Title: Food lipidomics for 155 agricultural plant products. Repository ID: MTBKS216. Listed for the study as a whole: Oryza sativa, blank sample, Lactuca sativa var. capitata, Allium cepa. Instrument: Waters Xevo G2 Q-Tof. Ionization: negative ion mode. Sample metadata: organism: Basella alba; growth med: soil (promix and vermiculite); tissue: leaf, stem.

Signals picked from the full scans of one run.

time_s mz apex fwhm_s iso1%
3 206.971 2.5e2 4 -
4 162.837 4.9e2 3 -
4 224.838 3.7e2 1 -
4 107.027 3.6e2 1 -
5 187.863 3.7e2 3 -
5 137.009 2.2e2 4 -
5 100.936 4.1e2 2 -
5 142.886 2.1e2 2 -
5 164.839 2.1e2 1 -
6 125.877 2.8e2 2 -
6 222.833 2.2e2 3 -
6 320.715 2.8e2 2 -
7 341.911 2.1e2 1 -
7 197.810 7.6e2 4 -
7 127.870 2.6e2 2 -
7 305.937 5.3e2 2 -
7 162.841 4.3e2 3 -
7 206.976 2.5e2 3 -
8 255.826 4.2e2 2 -
8 130.044 2.8e2 3 -
8 214.880 2.2e2 2 -
8 144.881 2.3e2 4 -
8 219.042 2.2e2 2 -
10 107.026 3.7e2 2 -
10 134.865 3.0e2 3 -
10 223.839 2.9e2 2 -
10 206.967 2.7e2 2 -
11 261.890 3.7e2 6 -
11 257.820 4.0e2 3 -
11 214.883 3.1e2 2 -
11 243.901 2.7e2 2 -
11 341.050 2.5e2 2 -
11 221.840 7.4e2 3 -
11 148.052 3.0e2 2 -
12 125.875 2.4e2 2 -
12 176.842 7.5e2 4 -
12 178.978 3.2e2 3 -
12 123.055 2.2e2 3 -
13 187.860 3.0e2 3 -
13 134.040 2.2e2 2 -
